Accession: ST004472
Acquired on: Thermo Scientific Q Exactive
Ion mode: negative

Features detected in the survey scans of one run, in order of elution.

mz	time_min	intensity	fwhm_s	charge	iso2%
257.212	2.68	1.1e5	4	-	-
119.050	2.69	8.0e5	6	1	-
223.076	2.69	4.0e5	6	1	-
163.076	2.69	3.5e5	6	-	-
227.165	2.69	1.8e5	7	-	-
382.194	2.69	1.4e5	4	-	-
473.042	2.69	1.4e5	5	-	-
157.087	2.69	1.3e5	8	-	-
532.275	2.69	3.6e5	6	-	-
253.087	2.69	3.2e5	10	-	-
74.990	2.69	1.3e5	7	-	-
404.194	2.69	1.2e5	5	-	-
237.092	2.70	3.4e5	7	-	-
387.211	2.70	3.0e5	5	-	-
488.130	2.70	1.9e5	4	-	-
333.206	2.70	1.2e5	11	-	-
417.585	2.70	2.7e5	2	-	-
212.137	2.70	1.8e5	4	-	-
339.139	2.70	1.2e5	4	-	-
510.290	2.71	6.7e5	6	-	-
269.118	2.71	5.5e5	6	-	-
221.154	2.71	4.7e5	7	-	-
180.842	2.71	3.7e5	9	-	-
336.661	2.71	3.0e5	11	-	-
107.050	2.71	2.4e5	8	-	-
145.087	2.71	2.0e5	5	-	-
515.431	2.71	1.7e5	4	1	-
167.144	2.71	1.1e5	4	-	-
433.227	2.71	7.7e5	6	-	-
381.192	2.71	6.7e5	6	-	-
269.610	2.71	2.6e5	6	-	-
530.259	2.71	2.0e5	6	-	-
511.303	2.71	2.0e5	5	-	-
404.299	2.71	1.6e5	2	-	-
533.288	2.71	1.6e5	5	-	-
446.355	2.71	1.5e5	5	-	-
241.039	2.71	1.2e5	8	-	-
371.065	2.72	9.0e5	5	-	-
405.207	2.72	8.1e5	5	1	-
200.075	2.72	5.7e5	5	-	-
190.007	2.72	2.9e5	10	-	-
389.076	2.72	2.1e5	5	-	-
299.080	2.72	1.8e5	2	-	-
279.160	2.72	1.6e5	5	-	-
641.571	2.72	1.5e5	3	-	-
661.540	2.72	1.1e5	2	-	-
212.129	2.72	1.1e5	3	-	-
667.254	2.72	4.5e5	6	1	-
178.844	2.72	3.5e5	18	-	-
418.055	2.72	2.5e5	7	-	-
276.948	2.72	2.0e5	8	-	-
283.111	2.72	1.6e5	11	-	-
514.274	2.72	1.5e5	4	-	-
130.944	2.72	1.5e5	13	-	-
447.062	2.73	4.5e5	5	1	33
299.026	2.73	4.3e5	11	1	-
560.398	2.73	2.7e5	3	1	-
418.048	2.73	2.7e5	4	-	-
501.416	2.73	2.5e5	3	-	-
467.242	2.73	2.1e5	4	-	-
222.059	2.73	1.9e5	2	-	-
180.033	2.73	1.9e5	7	-	-
493.174	2.73	1.7e5	3	-	-
362.189	2.73	1.6e5	4	-	-
288.113	2.73	1.2e5	4	-	-
620.258	2.73	1.2e5	2	-	-
283.414	2.73	1.2e5	3	-	-
529.256	2.73	6.4e5	6	-	-
445.353	2.73	6.3e5	7	-	-
359.165	2.73	6.0e5	8	1	-
345.149	2.73	3.6e5	10	1	-
532.366	2.73	3.3e5	5	1	-
262.620	2.73	2.8e5	3	-	-
337.167	2.73	2.6e5	10	-	-
496.272	2.73	2.6e5	6	1	-
243.196	2.73	2.6e5	5	-	-
487.400	2.73	2.5e5	3	-	-
349.086	2.73	1.3e5	2	-	-
270.116	2.73	1.2e5	2	-	-
436.243	2.73	1.2e5	4	-	-
375.160	2.73	1.1e5	9	-	-
437.289	2.74	9.4e5	5	1	-
307.007	2.74	8.9e5	8	-	-
153.981	2.74	8.7e5	9	-	-
110.938	2.74	8.0e5	10	-	-
498.289	2.74	7.9e5	6	1	-
179.034	2.74	7.8e5	7	1	-
195.024	2.74	5.4e5	9	-	-
213.149	2.74	5.1e5	6	-	-
613.540	2.74	4.9e5	7	1	-
456.168	2.74	4.7e5	5	1	-
454.171	2.74	4.3e5	5	-	-
420.296	2.74	3.9e5	6	-	-
267.090	2.74	3.6e5	23	-	-
459.332	2.74	3.1e5	5	-	-
225.092	2.74	3.1e5	8	-	-
359.047	2.74	3.1e5	4	-	-
363.165	2.74	1.9e5	6	-	-
419.186	2.74	1.7e5	3	-	-
229.044	2.74	1.6e5	4	-	-
610.512	2.74	1.5e5	6	-	-
405.170	2.74	1.3e5	6	-	-
314.142	2.74	1.2e5	6	-	-
161.009	2.74	8.7e5	10	-	-
89.024	2.74	8.4e5	14	-	-
483.273	2.74	7.4e5	4	1	-
415.306	2.74	6.0e5	6	1	-
361.187	2.74	5.6e5	5	-	-
417.058	2.74	5.3e5	4	-	-
265.074	2.74	4.7e5	33	-	-
473.383	2.74	4.2e5	4	-	-
619.255	2.74	3.8e5	4	-	-
115.040	2.74	3.4e5	74	-	-
372.065	2.74	2.7e5	5	-	-
397.185	2.74	2.6e5	5	-	-
274.950	2.74	2.3e5	9	-	-
476.276	2.74	2.1e5	2	-	-
121.032	2.74	2.0e5	7	-	-
80.940	2.74	2.0e5	6	-	-
400.306	2.74	2.0e5	4	-	-
669.163	2.74	1.7e5	2	-	-
401.291	2.74	1.6e5	6	-	-
305.119	2.74	1.5e5	2	-	-
637.540	2.74	1.5e5	4	-	-
440.299	2.74	1.4e5	3	-	-
461.290	2.75	6.9e5	6	1	-
360.981	2.75	5.7e5	7	-	-
390.544	2.75	5.5e5	7	-	-
357.301	2.75	4.4e5	6	1	-
372.274	2.75	3.6e5	6	-	-
135.045	2.75	3.1e5	9	-	-
255.105	2.75	2.4e5	5	-	-
687.577	2.75	2.4e5	4	-	-
416.300	2.75	1.9e5	3	-	-
393.300	2.75	1.7e5	5	-	-
95.980	2.75	1.6e5	4	-	-
277.144	2.75	1.3e5	9	-	-
306.004	2.75	1.3e5	4	-	-
411.274	2.75	1.3e5	5	-	-
585.509	2.75	6.8e5	7	-	-
111.975	2.75	5.9e5	7	-	-
144.111	2.75	3.3e5	5	-	-
237.149	2.75	1.9e5	7	-	-
463.306	2.75	1.8e5	5	-	-
97.948	2.75	1.8e5	5	-	-
621.400	2.75	1.8e5	4	-	-
100.737	2.75	1.5e5	5	-	-
92.034	2.75	1.4e5	15	-	-
264.008	2.75	1.3e5	5	-	-
166.025	2.75	1.3e5	11	-	-
450.206	2.75	1.1e5	2	-	-
79.957	2.76	8.6e5	6	-	-
394.279	2.76	3.3e5	6	-	-
314.975	2.76	3.2e5	6	-	-
303.996	2.76	2.2e5	8	-	-
368.246	2.76	2.0e5	6	-	-
423.686	2.76	1.8e5	5	-	-
420.248	2.76	1.5e5	4	-	-
124.991	2.76	1.4e5	3	-	-
521.082	2.76	1.4e5	6	-	-
323.107	2.76	1.4e5	3	-	-
321.170	2.76	1.3e5	5	-	-
135.971	2.76	4.1e5	11	-	-
172.991	2.76	4.0e5	9	-	-
122.975	2.76	3.0e5	7	-	-
82.954	2.76	2.9e5	6	-	-
337.669	2.76	1.6e5	7	-	-
412.343	2.76	1.6e5	5	-	-
269.933	2.76	1.4e5	5	-	-
243.991	2.76	1.3e5	2	-	-
140.986	2.76	1.3e5	2	-	-
231.992	2.77	8.7e5	4	-	-
329.269	2.77	7.5e5	6	1	-
440.227	2.77	5.4e5	5	-	-
395.274	2.77	5.0e5	6	1	-
255.102	2.77	4.0e5	8	-	-
417.604	2.77	3.3e5	3	-	-
586.512	2.77	3.0e5	6	-	-
373.258	2.77	2.9e5	6	-	-
659.546	2.77	2.6e5	4	1	-
297.614	2.77	2.5e5	5	-	-
233.012	2.77	1.8e5	6	-	-
556.330	2.77	1.5e5	3	-	-
349.202	2.77	1.5e5	3	-	-
481.256	2.77	1.4e5	5	-	-
275.045	2.77	1.4e5	6	-	-
238.067	2.77	1.3e5	6	-	-
119.976	2.77	1.2e5	2	-	-
297.118	2.77	9.1e5	5	-	-
223.134	2.77	6.0e5	6	1	-
417.041	2.77	5.7e5	4	-	-
188.075	2.77	5.0e5	6	-	-
594.240	2.77	4.6e5	6	1	-
609.509	2.77	3.7e5	6	-	-
255.360	2.77	3.2e5	5	-	-
315.253	2.77	2.7e5	6	-	-
137.024	2.77	2.5e5	6	-	-
199.134	2.77	2.4e5	11	-	-
357.206	2.77	2.4e5	4	-	-
429.195	2.77	2.3e5	3	-	-
255.099	2.77	2.2e5	3	-	-
562.190	2.77	1.9e5	2	-	-
256.101	2.77	1.6e5	3	-	-
181.017	2.77	1.5e5	3	-	-
309.101	2.77	1.5e5	2	-	-
667.532	2.77	1.4e5	2	-	-
375.041	2.77	1.4e5	8	-	-
229.180	2.77	1.4e5	5	-	-
530.277	2.77	1.4e5	4	-	-
353.232	2.77	1.3e5	3	-	-
510.846	2.77	1.2e5	4	-	-
238.938	2.77	1.2e5	3	-	-
356.675	2.77	1.1e5	5	-	-
257.239	2.78	5.0e5	7	-	-
376.270	2.78	4.2e5	5	-	-
96.960	2.78	3.6e5	7	-	-
255.364	2.78	3.2e5	7	-	-
453.203	2.78	2.6e5	4	-	-
258.116	2.78	2.5e5	14	-	-
351.217	2.78	2.5e5	16	-	-
156.963	2.78	2.0e5	6	-	-
633.509	2.78	1.9e5	6	-	-
190.014	2.78	1.6e5	2	-	-
657.509	2.78	1.3e5	3	-	-
441.251	2.78	1.3e5	2	-	-
78.896	2.78	1.3e5	5	-	-
137.986	2.78	1.3e5	3	-	-
264.636	2.79	4.0e5	3	2	-
93.034	2.79	3.6e5	8	-	-
298.046	2.79	3.4e5	5	-	-
375.041	2.79	1.9e5	1	-	-
509.121	2.79	1.2e5	3	-	-
241.144	2.79	1.1e5	4	-	-
392.266	2.79	3.2e5	6	-	-
299.043	2.79	2.8e5	5	-	-
116.928	2.79	2.5e5	8	-	-
452.308	2.79	2.0e5	4	-	-
154.014	2.79	1.9e5	13	-	-
191.107	2.79	1.6e5	10	-	-
136.991	2.79	1.4e5	6	-	-
186.031	2.79	1.2e5	8	-	-
262.002	2.79	1.1e5	4	-	-
297.243	2.80	5.6e5	5	-	-
451.205	2.80	2.7e5	4	-	-
80.940	2.80	1.5e5	3	-	-
459.368	2.80	1.3e5	3	-	-
192.014	2.80	1.1e5	3	-	-
371.280	2.80	3.8e5	5	-	-
315.057	2.80	2.9e5	4	-	-
451.305	2.81	6.2e5	4	-	-
225.007	2.81	2.1e5	7	-	-
78.941	2.81	1.3e5	4	-	-
495.119	2.81	2.4e5	4	-	-
503.207	2.81	2.4e5	6	1	-
611.524	2.81	2.4e5	7	-	-
743.472	2.81	2.2e5	3	-	-
493.122	2.81	2.2e5	3	-	-
261.070	2.81	1.1e5	5	-	-
449.173	2.82	3.4e5	3	1	-
417.602	2.82	2.8e5	2	-	-
459.201	2.82	2.1e5	3	-	-
239.997	2.82	1.7e5	13	-	-
472.886	2.82	1.3e5	5	-	-
449.059	2.82	1.2e5	3	-	-
344.157	2.82	1.2e5	5	-	-
476.191	2.82	1.1e5	3	-	-
227.201	2.82	9.3e5	8	1	-
279.123	2.82	6.0e5	5	1	-
183.066	2.82	5.4e5	9	-	-
76.970	2.82	2.9e5	25	-	-
547.294	2.82	2.6e5	3	-	-
579.138	2.82	2.3e5	5	-	-
201.113	2.82	2.3e5	5	-	-
461.347	2.82	2.0e5	4	-	-
215.014	2.82	2.0e5	30	-	-
195.139	2.82	1.6e5	8	-	-
457.186	2.82	1.5e5	4	-	-
127.076	2.82	1.3e5	15	-	-
347.243	2.82	1.2e5	3	-	-
213.186	2.82	1.1e5	17	-	-
120.016	2.82	1.1e5	9	-	-
434.231	2.82	1.1e5	4	-	-
329.190	2.83	4.8e5	5	1	-
333.228	2.83	3.7e5	5	1	-
165.055	2.83	2.1e5	4	-	-
296.111	2.83	2.0e5	3	-	-
479.337	2.83	2.0e5	4	-	-
519.201	2.83	1.7e5	7	-	-
113.024	2.83	1.2e5	10	-	-
359.207	2.83	1.1e5	6	-	-
415.139	2.83	1.1e5	9	-	-
529.316	2.83	1.1e5	5	-	-
373.045	2.83	7.3e5	7	1	-
179.038	2.83	6.4e5	36	-	-
313.119	2.83	5.0e5	5	1	-
239.128	2.83	1.8e5	7	-	-
285.207	2.83	1.5e5	8	-	-
108.021	2.83	1.2e5	9	-	-
249.149	2.83	1.1e5	9	-	-
129.092	2.84	8.6e5	6	1	-
389.544	2.84	4.4e5	3	-	-
403.269	2.84	3.9e5	5	1	-
221.104	2.84	1.1e5	10	-	-
132.045	2.84	1.6e5	5	-	-
118.030	2.84	1.4e5	7	-	-
431.315	2.85	1.5e5	4	-	-
151.040	2.85	2.5e5	17	-	-
110.939	2.85	2.2e5	5	-	-
227.129	2.85	2.1e5	10	-	-
85.029	2.85	1.9e5	25	-	-
283.155	2.85	1.9e5	12	-	-
299.259	2.85	1.7e5	6	-	-
264.625	2.85	1.6e5	3	-	-
215.165	2.85	1.4e5	5	-	-
373.296	2.85	1.3e5	4	-	-
417.056	2.85	1.2e5	3	-	-
271.154	2.85	1.2e5	9	-	-
385.178	2.85	1.2e5	5	-	-
570.170	2.85	1.2e5	4	-	-
265.107	2.85	1.1e5	4	-	-
600.230	2.86	3.9e5	5	1	-
175.024	2.86	2.8e5	7	-	-
142.917	2.86	2.4e5	9	-	-
577.373	2.86	1.6e5	12	-	-
172.957	2.86	1.3e5	11	-	-
568.172	2.86	1.2e5	3	-	-
139.076	2.86	1.2e5	11	-	-
465.103	2.86	1.2e5	5	-	-
534.220	2.86	1.1e5	5	-	-
497.162	2.86	1.1e5	4	-	-
174.059	2.86	3.2e5	6	-	-
116.050	2.86	2.0e5	5	-	-
162.056	2.87	3.7e5	5	-	-
478.226	2.87	3.5e5	5	-	-
136.040	2.87	2.4e5	7	-	-
448.174	2.87	1.3e5	6	-	-
209.118	2.87	1.2e5	9	-	-
467.102	2.87	1.1e5	4	-	-
590.209	2.87	1.1e5	4	-	-
436.141	2.87	7.7e5	5	1	-
90.019	2.87	3.7e5	9	-	-
533.217	2.87	3.1e5	5	-	-
159.064	2.87	2.2e5	12	-	-
100.004	2.87	2.1e5	37	-	-
149.060	2.87	1.8e5	8	-	-
444.161	2.87	1.7e5	4	-	-
455.315	2.87	1.3e5	5	-	-
602.245	2.87	1.3e5	5	-	-
377.233	2.87	1.1e5	8	-	-
492.279	2.88	2.2e5	6	1	-
264.631	2.88	1.8e5	5	-	-
448.216	2.88	3.5e5	6	1	-
255.009	2.88	1.4e5	4	-	-
281.139	2.88	1.4e5	10	-	-
479.230	2.88	1.1e5	6	-	-
460.216	2.89	6.3e5	5	-	-
446.201	2.89	5.2e5	7	-	-
149.009	2.89	4.5e5	4	-	-
88.012	2.89	2.1e5	8	-	-
331.191	2.89	1.5e5	7	-	-
503.337	2.89	1.1e5	7	-	-
490.263	2.89	5.6e5	7	1	-
313.238	2.90	5.0e5	6	-	-
166.040	2.90	4.2e5	4	-	-
462.231	2.90	4.2e5	8	1	-
467.155	2.90	7.7e5	10	1	-
461.249	2.90	4.6e5	5	2	-
464.247	2.90	4.0e5	7	-	-
405.285	2.90	2.0e5	5	-	-
169.087	2.90	1.6e5	16	-	-
327.181	2.90	1.2e5	13	-	-
273.134	2.90	1.1e5	5	-	-
513.909	2.91	3.4e5	6	1	-
167.037	2.91	2.9e5	4	-	-
226.060	2.91	1.9e5	5	-	-
461.220	2.91	1.7e5	5	-	-
317.175	2.91	1.6e5	5	-	-
681.376	2.91	1.6e5	6	1	-
211.097	2.91	1.3e5	9	-	-
160.040	2.91	1.1e5	7	-	-
270.617	2.92	4.2e5	5	2	-
491.358	2.92	3.5e5	5	1	-
514.656	2.92	3.1e5	3	-	-
513.919	2.92	2.3e5	3	-	-
447.204	2.92	1.3e5	6	-	-
462.196	2.92	1.1e5	5	-	-
365.196	2.92	1.1e5	12	-	-
574.268	2.92	2.9e5	4	-	-
514.648	2.92	2.7e5	4	1	-
333.207	2.92	2.4e5	5	-	-
185.118	2.92	1.7e5	10	-	-
297.170	2.92	1.4e5	14	-	-
465.250	2.92	1.4e5	7	-	-
466.263	2.92	1.3e5	7	-	-
441.020	2.92	1.1e5	4	-	-
171.102	2.93	5.2e5	11	-	-
86.024	2.93	1.2e5	30	-	-
271.625	2.93	3.7e5	6	-	-
923.504	2.93	1.1e5	6	-	-
260.104	2.94	3.2e5	7	1	-
